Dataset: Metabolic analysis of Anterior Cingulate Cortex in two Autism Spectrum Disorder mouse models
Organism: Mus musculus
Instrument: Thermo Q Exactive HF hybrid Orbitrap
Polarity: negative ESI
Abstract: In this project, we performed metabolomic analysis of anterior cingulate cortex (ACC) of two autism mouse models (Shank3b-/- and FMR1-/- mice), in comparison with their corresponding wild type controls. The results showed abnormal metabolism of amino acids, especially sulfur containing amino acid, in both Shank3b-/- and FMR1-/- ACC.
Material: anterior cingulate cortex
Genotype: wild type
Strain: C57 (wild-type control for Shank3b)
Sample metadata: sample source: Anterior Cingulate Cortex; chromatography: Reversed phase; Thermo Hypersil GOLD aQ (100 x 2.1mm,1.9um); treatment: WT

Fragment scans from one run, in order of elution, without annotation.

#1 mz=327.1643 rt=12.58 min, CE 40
strong (>30%): 327.1645
medium (5-30%): 85.0788 109.8845 183.0126 199.0071

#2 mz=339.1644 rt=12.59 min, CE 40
strong (>30%): 183.0122 339.1645
weak (<5%): 66.9115 127.0633 309.1911

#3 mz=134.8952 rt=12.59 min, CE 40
strong (>30%): 134.8951
medium (5-30%): 99.9262

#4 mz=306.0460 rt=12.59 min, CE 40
strong (>30%): 174.0247 175.0211 288.0355
medium (5-30%): 59.9168 84.0939 130.0176 131.0141 244.0279 262.0394 306.0449

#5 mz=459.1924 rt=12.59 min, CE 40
strong (>30%): 76.9013 80.9675 101.1384 110.9189 154.9473 214.8031 214.8280 246.2800 374.7746

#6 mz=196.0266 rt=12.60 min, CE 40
strong (>30%): 132.0136 133.0099 176.0202 178.0169
medium (5-30%): 65.0019 172.9516

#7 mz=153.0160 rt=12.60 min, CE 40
strong (>30%): 133.0098
medium (5-30%): 134.0092 149.0269 153.0163
weak (<5%): 68.0456 94.9080

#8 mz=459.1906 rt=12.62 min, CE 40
strong (>30%): 73.0740 149.1279 205.0985 226.8033 269.1394 289.1963

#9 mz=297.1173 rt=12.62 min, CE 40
strong (>30%): 297.1172
medium (5-30%): 74.3866 176.5554 233.1546
weak (<5%): 58.0912 116.3339 153.2808

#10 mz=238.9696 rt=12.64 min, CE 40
strong (>30%): 59.0140
medium (5-30%): 116.9289 194.9060 223.0285

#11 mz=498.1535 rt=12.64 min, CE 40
strong (>30%): 65.0913 107.0816 308.8677 456.1440

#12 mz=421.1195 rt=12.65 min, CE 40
strong (>30%): 172.9524 421.1191
medium (5-30%): 59.9082 68.0348 320.2486 361.3079 395.4300

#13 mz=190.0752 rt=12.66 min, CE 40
strong (>30%): 58.9950 59.0140 105.0886 120.0261 148.9397 158.0491

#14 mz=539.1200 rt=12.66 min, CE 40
strong (>30%): 99.9261 539.1194
medium (5-30%): 116.9294 126.9308 142.9283 143.9335 160.1470 188.2260 199.0619 295.0121 487.3002

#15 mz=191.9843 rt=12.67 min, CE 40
strong (>30%): 59.0141
medium (5-30%): 55.8021 60.5103 68.5988 85.3517 90.1666 97.5053 105.5450 116.4944 129.9025 183.1794

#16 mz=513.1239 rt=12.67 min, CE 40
strong (>30%): 115.9211
medium (5-30%): 97.1190 99.9264 116.9292 228.8028 302.2702 302.3097 325.2911

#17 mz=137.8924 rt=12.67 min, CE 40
strong (>30%): 137.8922
medium (5-30%): 72.9221 95.0684 98.8836

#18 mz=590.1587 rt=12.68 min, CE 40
strong (>30%): 75.0957 172.9496 262.0894 302.2817 427.9708 530.1349

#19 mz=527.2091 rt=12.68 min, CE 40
strong (>30%): 527.2107
medium (5-30%): 80.9333 129.9011 150.9955 345.0376

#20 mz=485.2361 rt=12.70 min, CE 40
strong (>30%): 73.0653 97.0295 133.0670 185.8129 205.9004 377.2524 470.2936

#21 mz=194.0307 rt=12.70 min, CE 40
strong (>30%): 59.0140 82.8821 130.0174 131.0153 135.9713 141.1844

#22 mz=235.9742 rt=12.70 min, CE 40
strong (>30%): 59.0140
medium (5-30%): 191.9846
weak (<5%): 208.9509 235.9741

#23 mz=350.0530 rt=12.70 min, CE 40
strong (>30%): 218.0316 302.2951
medium (5-30%): 70.0902 297.7512

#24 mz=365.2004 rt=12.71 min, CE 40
strong (>30%): 120.9781 155.9025 254.0841 302.2819 340.3684

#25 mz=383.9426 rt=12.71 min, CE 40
strong (>30%): 59.0140
medium (5-30%): 51.0253 60.0176 65.9722 182.9869 212.9960 323.1899

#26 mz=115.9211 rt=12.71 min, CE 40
strong (>30%): 99.9261 115.9211
weak (<5%): 100.9265

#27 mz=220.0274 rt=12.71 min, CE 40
strong (>30%): 220.0273
medium (5-30%): 88.0062 89.0025
weak (<5%): 55.0067 87.0068 117.9290 118.9260 142.9247 143.9256 161.9352 175.9510 202.0167 202.8524

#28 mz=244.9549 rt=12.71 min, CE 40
strong (>30%): 142.9254 244.9552
medium (5-30%): 143.9249
weak (<5%): 141.9286

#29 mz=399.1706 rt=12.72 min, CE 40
strong (>30%): 154.9479
medium (5-30%): 172.9583 399.1723
weak (<5%): 101.1383 133.9537 161.1882 221.9442 325.1443 381.1613

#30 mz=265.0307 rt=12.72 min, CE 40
strong (>30%): 133.0094
medium (5-30%): 59.0141 78.9593 131.0141 221.0235 246.9362 247.0212 265.0327
weak (<5%): 52.0793

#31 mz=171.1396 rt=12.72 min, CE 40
strong (>30%): 171.1395
weak (<5%): 171.0204 171.1047 171.1767 171.1835

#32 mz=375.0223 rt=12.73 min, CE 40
strong (>30%): 50.8966 79.9576 89.0820 375.0209
medium (5-30%): 216.9726

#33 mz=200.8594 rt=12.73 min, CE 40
strong (>30%): 99.9262 200.8599
weak (<5%): 100.9265

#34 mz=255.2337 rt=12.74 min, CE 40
strong (>30%): 255.2337
weak (<5%): 255.1700 255.2017 255.3137

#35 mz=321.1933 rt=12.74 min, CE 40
strong (>30%): 76.9703 303.1825 321.1929
medium (5-30%): 94.9811 150.9892 287.1518 305.1618
weak (<5%): 60.9684 74.9908 93.0014 134.9948 136.9738 141.9295 142.9249 149.0104 152.9688 175.0219 189.0373 232.9187 242.9966 269.2106 302.2988 303.2228 304.1821 309.8848

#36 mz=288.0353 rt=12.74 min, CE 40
strong (>30%): 288.0354
medium (5-30%): 57.9790 94.0484 142.9250 153.0361

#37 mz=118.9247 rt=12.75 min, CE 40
strong (>30%): 118.9247
weak (<5%): 80.0341 99.9261 101.9244

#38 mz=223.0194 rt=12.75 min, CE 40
strong (>30%): 223.0200
medium (5-30%): 73.0677 74.9676 89.0027 144.8132 149.0683 161.0083 179.1441

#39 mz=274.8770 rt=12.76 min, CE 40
strong (>30%): 130.0178 142.9256 242.8505 260.8615
medium (5-30%): 129.0211 131.0142 131.8542 144.0332

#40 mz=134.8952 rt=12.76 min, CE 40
strong (>30%): 134.8951
medium (5-30%): 99.9260
